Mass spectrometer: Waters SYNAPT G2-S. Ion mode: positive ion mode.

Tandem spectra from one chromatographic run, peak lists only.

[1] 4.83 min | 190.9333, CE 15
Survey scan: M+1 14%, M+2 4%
132.9047 100
83.0639 56
135.0471 48
91.0515 45
115.9686 39
153.9115 39
81.0593 36
136.0625 33
175.0374 30
123.0766 21
134.8985 21

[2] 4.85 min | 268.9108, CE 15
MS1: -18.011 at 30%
149.9077 100
133.9106 46
227.1273 32
148.9212 30
157.8743 28
182.9350 27
210.8809 27
151.8880 25
234.8700 25
130.9640 24
200.9276 23
209.1072 22
166.9366 22
187.8858 21
209.8760 21
208.8903 20
150.9414 20
133.9800 19
155.1021 18
155.8620 18
158.8870 18
167.9179 18
180.9240 15
166.0849 14
180.8718 14
249.8408 14
149.9147 14
182.9410 14
132.9032 14
150.9172 14
189.8664 14
259.8428 14

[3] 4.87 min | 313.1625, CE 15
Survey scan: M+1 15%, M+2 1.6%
186.0442 100
235.9213 96
246.1039 83
188.2167 77
313.1638 75
242.9488 75
212.8692 72
232.7346 68
88.9223 61
308.0789 57
160.1221 55
246.7400 55
233.8322 54
147.1633 52
149.0207 52
64.9529 49
234.8215 49
232.8380 46
122.0657 45
165.9146 43
132.9050 42
149.9120 42
252.8960 42
264.8318 42
164.9208 42
123.0851 41
129.1694 41
310.3201 39
140.9181 39
89.9910 39
221.2079 38
228.1628 38
249.8615 36
137.9324 35
156.0542 35
214.8228 35

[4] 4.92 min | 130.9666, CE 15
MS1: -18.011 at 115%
98.9593 100

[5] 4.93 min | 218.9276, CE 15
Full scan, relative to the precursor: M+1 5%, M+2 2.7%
133.9136 100
132.9046 83
136.9199 83
144.0784 69
176.1182 63
97.9337 52
133.0994 46
180.9128 43
128.0639 41
145.0871 39
143.0875 39
118.9180 37
138.9079 35
118.9236 31
217.0862 30
144.8691 28
166.0533 28
178.0766 28
204.8331 28

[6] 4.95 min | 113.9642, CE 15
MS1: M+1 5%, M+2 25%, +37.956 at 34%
105.8855 100
58.9608 81
99.0249 79
62.0597 75
86.9385 73
96.9671 62

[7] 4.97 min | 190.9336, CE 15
114.9364 100
149.0283 94
108.0536 57
96.9929 54
132.9044 44
97.9314 35
90.9024 33
116.0590 27

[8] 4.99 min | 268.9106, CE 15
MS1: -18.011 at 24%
164.9403 100
208.1376 80
98.9782 65
70.0231 63
187.8690 63
159.1180 57
125.9199 56
240.1106 54
155.8637 52
149.9062 41
126.9847 41
211.8777 41
228.8962 39
155.8953 37
182.8819 37
187.0475 37
186.8876 37
190.8577 35
166.9351 30
168.9339 30
120.9734 28
139.8672 28
212.8729 28
206.9200 28
169.8648 26
149.9017 25

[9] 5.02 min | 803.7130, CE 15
747.0198 100
286.1426 88
761.3674 82
296.1479 78
447.0357 67
479.1608 67
328.1128 63
798.0457 63
755.8627 61
768.9053 61
782.9000 61
788.4062 59
96.0439 55
370.6767 55
755.4241 55
263.1417 55
295.1364 54
213.1439 53
549.4482 53
377.1034 51
466.8431 51
794.3400 51
231.1130 49
591.7268 49
705.3426 49
780.5771 49
295.1277 48
535.9567 47
564.1301 45
606.3306 45
301.8810 43
795.1836 43
84.0804 39
152.0712 39
132.9876 37
331.1790 37

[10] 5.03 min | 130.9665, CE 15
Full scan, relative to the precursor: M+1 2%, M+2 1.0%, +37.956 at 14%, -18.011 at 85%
92.8097 100
81.5540 75
103.2577 71

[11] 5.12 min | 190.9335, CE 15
144.9177 100
135.0391 76
107.0495 71
79.0563 67
132.9039 48

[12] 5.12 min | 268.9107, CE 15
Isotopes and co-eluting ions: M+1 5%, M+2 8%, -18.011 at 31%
142.8949 100
97.9690 98
168.9218 83
168.9276 79
148.0740 76
212.9456 68
156.1572 62
127.8904 54
165.9665 54
132.9030 52
136.0344 46
129.0699 45
169.8691 44
94.9244 42
158.8855 42
227.8866 42
212.0121 42
181.9425 40
202.0028 40
178.0489 38
173.8699 36
192.8709 34
180.2287 32
155.8571 31
184.8349 30
149.9080 28

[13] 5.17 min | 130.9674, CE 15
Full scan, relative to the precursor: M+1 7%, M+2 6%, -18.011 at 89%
118.0399 100

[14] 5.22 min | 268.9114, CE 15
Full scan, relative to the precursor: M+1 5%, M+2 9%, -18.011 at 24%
214.0037 100
173.9370 93
209.0466 89
122.0100 75
131.9025 71
90.0652 67
246.9507 66
72.0779 64
190.1255 61
57.9779 59
247.2191 57
238.0580 56
251.9922 56
248.9311 54
137.8931 52
121.0335 48
132.9070 48
231.0074 48
87.9686 47
142.9211 46
147.0471 46
73.9001 44
207.8639 43
260.2110 43
184.8676 39
206.9403 39
242.8157 39
178.9488 39
198.8789 39
150.9144 38
169.9602 38
180.2084 38
207.8199 36
240.8327 34
243.1505 33
129.9032 33

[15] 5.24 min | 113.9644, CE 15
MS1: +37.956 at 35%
88.1962 100
71.0327 94

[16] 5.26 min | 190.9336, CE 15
152.0154 100
150.9141 86
124.0204 54
135.0411 30
152.0199 29
99.9602 27
112.9669 27

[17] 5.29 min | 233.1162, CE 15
132.9056 100
150.9151 66
149.9070 60
133.9124 24
205.8673 10
130.9091 9
130.9262 9
169.9328 7
148.9196 7
165.9051 7
151.9175 7
168.9246 7
152.9065 6
154.9361 6
211.2524 6
144.9369 5
151.9283 5
193.9288 5
154.9063 5
62.0701 5
195.9163 5
197.9992 5
151.9028 5
178.9137 5
119.1597 4
149.9308 4
185.8608 4
177.9189 4
131.8887 3
134.8932 3
174.9200 3
72.9385 3

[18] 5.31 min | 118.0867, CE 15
103.8015 100

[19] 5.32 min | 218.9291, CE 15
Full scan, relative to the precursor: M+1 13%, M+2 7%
204.0829 100
136.9323 98
133.9139 77
142.0647 75
140.9579 61
130.9090 58
135.9274 54
126.0487 53
138.9625 51
128.0615 46
125.9555 45
120.9529 42
130.9265 40
116.9093 35
163.0399 35
136.9204 35
115.9625 28
145.8775 28
118.9646 26
171.0701 26

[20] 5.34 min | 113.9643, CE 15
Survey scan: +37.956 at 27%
70.9633 100
89.8645 94
82.8758 74
92.9675 63
67.9730 43

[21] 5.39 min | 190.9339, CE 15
135.0426 100
135.0465 64
132.9035 39
164.1077 36
133.9032 26
109.0636 24

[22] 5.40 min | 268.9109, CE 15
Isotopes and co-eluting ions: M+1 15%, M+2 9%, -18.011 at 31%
212.8883 100
145.1024 55
211.0687 52
132.9046 50
247.9147 41
72.9375 41
181.8538 40
258.8832 40
214.1241 38
210.8830 36
210.8745 36
182.9374 34
149.9093 34
199.9309 33
156.8878 29
169.8737 29
170.8665 29
189.8845 29
155.8603 28
204.8311 28
74.9371 27
57.0530 26
148.9226 26
167.9429 26
192.8685 26
153.8674 24
186.1251 24

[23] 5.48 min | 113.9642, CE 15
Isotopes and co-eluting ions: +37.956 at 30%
66.4904 100
87.7211 97
76.3856 55
97.3775 53
95.1721 41
73.8849 39
89.2626 39
53.1966 35
51.5927 35
78.5999 33
80.4866 32
82.4893 32
77.9754 31
52.4331 30
90.2196 30
90.2419 30
83.5794 29
78.1967 26
79.0170 24

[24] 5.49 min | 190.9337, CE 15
180.9306 100
135.0453 65
107.0497 61
105.0716 49
136.0470 29
112.9596 21

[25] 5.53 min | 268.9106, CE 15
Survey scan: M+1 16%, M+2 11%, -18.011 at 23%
114.1306 100
214.9916 94
208.9801 81
212.8658 58
138.1726 50
151.9148 50
175.8975 46
190.9310 44
228.9114 44
156.8927 44
191.8802 40
208.8702 38
210.8750 38
227.9415 38
209.8758 35
125.9892 31
128.8943 31
159.9861 31
133.1787 29
188.9220 29
193.8695 29
197.8949 29
141.0231 27
150.1421 27

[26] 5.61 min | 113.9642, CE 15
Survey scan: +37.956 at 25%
84.0343 100
87.9173 45
86.9773 39
83.0400 34
59.8899 26
96.0996 24

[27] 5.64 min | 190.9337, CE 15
112.9793 100
149.9069 74
141.9612 54
79.0540 32
89.0364 31
134.0157 31
153.0506 31
150.9128 28
135.0451 26

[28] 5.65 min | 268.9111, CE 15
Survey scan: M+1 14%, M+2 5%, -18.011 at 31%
146.9192 100
132.9059 65
171.8717 61
200.9281 58
155.8602 51
180.9235 45
124.9665 44
229.8428 44
173.8703 42
213.1018 41
235.8155 38
139.8641 37
95.9696 35
139.9954 34
149.9061 30
173.9658 30
74.9536 28
167.8746 28
123.8694 25
192.8726 24
210.8832 23
264.8016 23
118.9049 21
160.8799 21
185.9447 20

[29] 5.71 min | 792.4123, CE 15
111.8800 100
749.3559 48
777.7712 47
748.7416 46
685.9645 32
655.9680 27
674.8206 27
697.3781 24
790.7218 24
784.0598 24
231.1037 23
555.9133 23
522.6928 23
668.3391 23
702.0010 23
507.3710 21
632.5752 21
145.0343 20
190.7830 20
529.8051 20
178.8379 20
381.2618 20
635.7354 20
644.3431 20
136.0727 19
305.8014 19
572.2695 19
669.8282 19
632.3652 19
623.2935 18
155.1152 17
393.6908 17
529.7463 17
633.5461 17
150.0539 16
732.1666 16

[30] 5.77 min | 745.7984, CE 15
745.7962 100
649.6104 23
239.1146 18
739.0016 16
663.1293 15
359.0591 15
689.3572 14
84.0808 14
599.7938 14
592.8479 13
727.7661 13
599.8587 13
741.6375 13
710.0186 12
425.0984 12
622.6758 11
239.1498 11
465.7710 11
685.3494 10
689.1209 10
635.8640 9
636.3594 9
102.0539 9
690.0978 9
720.5832 9
228.0653 9
651.8849 9
661.3509 9
713.0873 9
129.1018 9
680.3839 9
71.0708 8
690.6072 8
195.0880 8
474.2727 8
592.5888 8

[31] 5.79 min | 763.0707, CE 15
129.1032 100
659.3430 89
220.1105 79
758.4108 79
110.0722 75
166.0614 75
707.3749 74
237.1367 68
659.3601 65
602.3245 56
746.3729 56
350.2159 48
159.0938 47
736.3719 44
721.7086 41
738.8887 41
759.1489 39
416.2587 37
84.0815 37
720.3396 36
572.6210 34
758.8945 33
451.2681 33
87.0552 32
759.9772 32
682.8820 32
759.7997 31
220.1012 31
683.3740 31
736.8842 30
582.8249 29
568.8198 29
86.0981 28
698.9703 28
755.8389 28
84.0448 27

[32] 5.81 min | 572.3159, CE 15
564.5760 100
320.9900 99
249.1864 48
110.0735 40
564.9031 39
239.1111 39
54.9118 35
74.0734 34
568.5066 33
142.0841 33
129.1037 31
278.0953 27
535.0664 24
253.1668 24
322.3200 24
330.1716 24
346.2131 24
503.9804 24
519.2428 24
406.0277 23
534.5365 22
429.8031 22
276.2427 21
404.6810 21
543.0711 20
251.1173 19
564.2173 19
188.0923 19
390.9843 19
506.4644 19
506.8399 19
166.8519 19
195.0894 19
493.7172 19
235.0788 18
141.1007 18

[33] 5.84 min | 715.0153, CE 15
512.2692 100
634.5824 74
635.3442 69
646.5910 65
244.1374 57
703.6567 57
269.1573 55
549.2246 54
120.0817 52
155.0447 51
713.0062 51
602.8223 50
242.1351 46
711.3696 43
110.0734 40
586.0911 40
669.8512 37
259.1589 36
173.1272 35
585.3500 35
487.2357 34
635.5903 34
706.3508 34
326.0267 34
364.7354 34
509.7812 34
686.0715 34
270.1211 33
476.7949 33
634.8808 33
637.3477 33
566.3645 32
406.0757 31
129.1051 31
564.5928 31
672.7568 31

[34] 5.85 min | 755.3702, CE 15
653.1711 100
621.7977 74
680.3011 71
221.0801 70
690.0054 69
713.6709 67
659.3580 66
703.8369 62
721.3989 56
735.3639 50
231.1268 47
626.7131 45
749.0123 43
535.9278 41
653.6796 41
110.0713 39
214.0444 39
614.9767 39
86.0970 38
101.0715 38
235.1071 36
265.1164 36
477.6963 34
513.7796 34
650.6701 34
183.1508 33
225.1650 33
692.4048 33
565.6051 32
327.3397 31
348.1713 31
500.1995 31
72.0778 30
222.1287 30
290.1929 29
532.1934 29

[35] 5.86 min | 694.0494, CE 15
650.1129 100
582.8801 95
624.4819 83
638.3650 73
688.7461 68
613.0572 66
411.1002 64
185.0606 50
505.2067 47
480.7142 46
670.0400 46
136.0754 46
648.9551 45
224.2760 44
242.1331 43
449.7374 41
569.7581 41
448.2241 40
512.9691 40
632.3497 40
555.2770 38
668.3791 38
103.0557 37
212.1406 37
585.1113 37
626.2895 37
523.0960 36
114.0529 34
522.3273 34
472.2358 33
140.0689 31
674.3421 31
280.1965 29
465.1707 29
661.8357 29
99.0545 28

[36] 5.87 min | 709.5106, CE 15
400.2019 100
110.0728 91
665.6296 90
612.0753 83
651.9368 80
140.1046 72
546.9561 65
659.4501 64
120.0813 62
704.0319 60
129.1026 55
628.6682 52
521.5804 51
136.0777 50
231.1202 50
641.0104 47
650.8434 47
70.0651 45
292.1396 41
452.6979 41
626.8341 41
200.1036 40
201.1278 39
580.8685 39
245.0769 39
609.9307 38
575.5424 37
353.0996 36
491.2598 36
512.2913 36
442.2351 34
635.3781 34
193.0962 33
195.0804 33
404.2689 32
93.0460 31

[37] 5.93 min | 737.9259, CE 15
736.1517 100
709.5522 94
205.1337 86
136.0773 84
129.1022 78
110.0726 77
733.0904 76
715.0141 75
120.0813 63
735.9203 58
672.5046 58
548.0883 53
733.1651 51
640.0004 50
732.1782 50
734.9246 50
382.6790 49
159.0931 40
616.2831 40
732.5502 40
141.0683 39
232.1370 39
554.6653 37
661.7642 37
724.8568 36
630.9759 35
724.8693 34
84.0815 32
481.7256 32
715.8475 32
235.0985 32
681.8508 32
687.1120 32
692.3553 31
716.0383 31
736.3950 31

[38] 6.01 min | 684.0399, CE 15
129.1027 100
86.0964 88
509.7718 87
628.0478 79
413.2195 72
516.9869 66
110.0711 58
640.1279 57
511.0991 55
157.0624 55
102.0539 52
493.5391 51
523.6589 51
120.0800 51
178.1373 51
157.0981 50
587.3044 49
591.5627 49
217.0849 47
195.0901 47
614.2996 47
624.2704 47
238.1249 46
70.0675 43
202.0797 42
658.7513 42
136.0762 40
235.1771 39
170.0571 37
187.0835 36
552.7437 36
573.6804 36
377.9791 35
651.5969 35
396.2446 34
212.1306 34

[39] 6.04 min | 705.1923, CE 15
129.1024 100
705.1833 93
84.0811 75
683.6918 56
652.3508 54
685.2835 53
628.1465 51
632.3180 50
542.3033 49
364.1861 49
592.7647 46
641.0110 44
666.6791 41
176.1136 41
184.0733 40
590.3502 38
580.5790 38
669.6991 38
86.0965 36
590.6375 36
668.6680 36
618.3109 36
195.0916 35
640.6642 34
595.8150 34
110.0718 33
297.1590 33
617.3275 33
645.5916 32
457.9053 30
559.3106 30
290.1649 30
653.1693 30
691.3780 30
663.6511 29
601.8309 29

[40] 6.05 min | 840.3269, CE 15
120.0810 100
826.1086 70
838.6031 63
837.9673 62
110.0712 58
827.3885 54
838.3501 50
824.1121 50
824.8840 49
838.6481 46
84.0813 40
838.4443 40
801.9000 40
832.8279 39
129.1015 39
833.0391 37
820.8217 37
836.6409 37
825.6804 36
838.7264 36
142.1557 33
834.9139 32
